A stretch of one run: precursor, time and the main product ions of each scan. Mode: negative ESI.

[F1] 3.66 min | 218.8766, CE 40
{"ms2": [[61.988, 100], [99.925, 4], [172.884, 41], [174.864, 3], [202.079, 95], [202.104, 4], [203.083, 16], [218.877, 27]]}

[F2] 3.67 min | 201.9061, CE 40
{"ms2": [[61.988, 11], [99.926, 4], [104.992, 3], [110.896, 5], [111.905, 3], [116.929, 100], [140.894, 5], [164.836, 17], [166.833, 5]]}

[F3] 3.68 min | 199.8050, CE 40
{"ms2": [[61.988, 29], [108.900, 9], [114.934, 9], [125.902, 5], [126.057, 6], [138.898, 8], [162.839, 85], [164.836, 74], [199.805, 100]]}

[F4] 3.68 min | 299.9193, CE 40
{"ms2": [[68.996, 9], [112.986, 38], [129.937, 3], [175.942, 8], [186.934, 6], [187.941, 25], [202.079, 100], [203.082, 20], [231.932, 24], [255.930, 4]]}

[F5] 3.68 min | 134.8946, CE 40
{"ms2": [[66.010, 2], [99.926, 3], [134.895, 100]]}

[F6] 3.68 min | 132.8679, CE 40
{"ms2": [[71.014, 7], [72.993, 2], [115.004, 11], [115.921, 2], [132.868, 100]]}

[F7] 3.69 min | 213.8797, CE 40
{"ms2": [[61.988, 4], [177.883, 5], [177.903, 100], [202.079, 56], [203.082, 8], [213.880, 4]]}

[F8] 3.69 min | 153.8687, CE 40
{"ms2": [[45.006, 4], [72.275, 3], [83.402, 3], [103.499, 3], [153.869, 100]]}

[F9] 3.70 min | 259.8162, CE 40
{"ms2": [[68.921, 3], [76.959, 4], [89.089, 4], [168.137, 3], [184.220, 3], [202.079, 100], [203.083, 14], [221.843, 100], [223.840, 62], [259.816, 9]]}

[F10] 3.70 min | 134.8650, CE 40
{"ms2": [[66.010, 1], [99.926, 2], [125.047, 1], [134.865, 100]]}

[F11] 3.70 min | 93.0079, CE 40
{"ms2": [[44.998, 70], [47.002, 100], [47.067, 6], [65.015, 13], [66.010, 8]]}

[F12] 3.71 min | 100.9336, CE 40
{"ms2": [[45.681, 52], [60.331, 65], [61.988, 66], [63.642, 64], [83.931, 100], [91.677, 54], [97.496, 56]]}

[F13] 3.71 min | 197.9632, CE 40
{"ms2": [[61.988, 41], [68.996, 6], [103.977, 17], [112.986, 10], [160.842, 31], [162.839, 100]]}

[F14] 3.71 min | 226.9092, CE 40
{"ms2": [[61.988, 48], [89.926, 8], [90.934, 10], [119.924, 8], [135.919, 23], [165.917, 22], [180.832, 9], [182.920, 10], [202.079, 100], [203.082, 20]]}

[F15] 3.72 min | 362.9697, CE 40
{"ms2": [[114.949, 49], [128.929, 25], [158.939, 25], [168.990, 13], [202.079, 100], [202.929, 28], [203.083, 17], [300.877, 12], [318.980, 14], [344.865, 13]]}

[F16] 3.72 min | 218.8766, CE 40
{"ms2": [[61.988, 100], [172.884, 51], [202.079, 89], [203.083, 12], [218.877, 28]]}

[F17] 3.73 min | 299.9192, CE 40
{"ms2": [[68.996, 15], [112.986, 38], [129.937, 7], [142.944, 8], [175.943, 11], [187.942, 29], [202.079, 100], [203.083, 19], [227.047, 7], [231.932, 22]]}

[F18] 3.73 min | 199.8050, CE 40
{"ms2": [[61.988, 29], [99.926, 6], [108.900, 14], [114.934, 6], [138.898, 6], [162.839, 81], [164.836, 61], [199.805, 100]]}

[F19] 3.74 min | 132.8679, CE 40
{"ms2": [[71.014, 6], [72.993, 1], [115.004, 12], [132.868, 100]]}

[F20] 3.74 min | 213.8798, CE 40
{"ms2": [[61.989, 6], [177.903, 100], [202.079, 62], [203.082, 12], [213.881, 6]]}

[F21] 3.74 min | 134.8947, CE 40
{"ms2": [[75.031, 1], [99.926, 2], [134.895, 100]]}

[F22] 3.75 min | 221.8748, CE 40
{"ms2": [[61.988, 50], [119.908, 5], [131.908, 14], [147.903, 8], [159.887, 50], [177.913, 8], [202.079, 100], [202.103, 5], [203.083, 14], [221.873, 9]]}

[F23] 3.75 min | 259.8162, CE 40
{"ms2": [[122.865, 3], [202.079, 89], [203.083, 11], [221.843, 100], [223.840, 61], [227.049, 8], [259.816, 11]]}

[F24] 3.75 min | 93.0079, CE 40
{"ms2": [[44.998, 71], [47.002, 100], [50.910, 5], [65.015, 14], [66.010, 12]]}

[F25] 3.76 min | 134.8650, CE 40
{"ms2": [[66.010, 2], [74.059, 1], [99.926, 2], [120.122, 1], [134.865, 100]]}

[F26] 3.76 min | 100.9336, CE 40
{"ms2": [[41.459, 24], [41.526, 22], [62.799, 25], [83.931, 100]]}

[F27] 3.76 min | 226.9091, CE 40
{"ms2": [[61.988, 42], [89.926, 7], [90.934, 8], [119.924, 7], [135.919, 18], [165.917, 13], [180.831, 7], [182.920, 10], [202.079, 100], [203.083, 17]]}

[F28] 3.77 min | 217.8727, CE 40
{"ms2": [[61.988, 100], [126.890, 4], [172.884, 50], [202.079, 100], [203.083, 15]]}

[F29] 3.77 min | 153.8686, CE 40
{"ms2": [[78.409, 4], [153.869, 100]]}

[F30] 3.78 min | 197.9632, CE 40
{"ms2": [[61.988, 39], [68.996, 8], [103.976, 18], [112.986, 12], [153.900, 4], [160.842, 36], [162.839, 100], [177.903, 4]]}

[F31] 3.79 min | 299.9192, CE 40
{"ms2": [[61.988, 7], [68.996, 16], [112.986, 28], [175.942, 8], [187.943, 26], [202.079, 100], [203.083, 14], [231.931, 20], [245.880, 5], [255.929, 4]]}

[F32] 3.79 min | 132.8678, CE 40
{"ms2": [[71.014, 6], [115.004, 11], [115.921, 2], [132.868, 100]]}

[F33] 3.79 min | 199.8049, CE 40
{"ms2": [[61.988, 26], [75.055, 4], [108.900, 7], [114.935, 6], [162.839, 77], [164.836, 66], [199.805, 100]]}

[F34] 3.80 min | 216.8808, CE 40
{"ms2": [[61.988, 100], [116.929, 5], [124.893, 8], [170.888, 52], [178.903, 6], [188.895, 7], [199.851, 5], [202.079, 86], [203.082, 13], [216.881, 28]]}

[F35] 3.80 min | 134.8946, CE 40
{"ms2": [[69.015, 1], [79.957, 1], [99.926, 3], [105.877, 1], [134.895, 100]]}

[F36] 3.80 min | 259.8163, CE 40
{"ms2": [[135.971, 4], [197.057, 4], [202.079, 95], [203.083, 12], [221.842, 100], [223.840, 58], [227.065, 5], [259.817, 8]]}

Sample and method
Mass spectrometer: Thermo Orbitrap Exploris 240
Preparation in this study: Frozen ground tissue extracted with biphasic MTBE/water/acetonitrile; aqueous phase analysed by HILIC ( BEH) on Orbitrap Exploris 240, negative mode; MS/MS on pooled samples.
Run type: pooled QC
Sample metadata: treatment factor: No Treatment; tissue factor: Pooled Sample; chromatography: HILIC; Acquity BEH (50 mm length × 2.1 mm i.d. 1.7 µm particle size)
Study: Untargeted analysis of Gastrolobium bilobum
Accession: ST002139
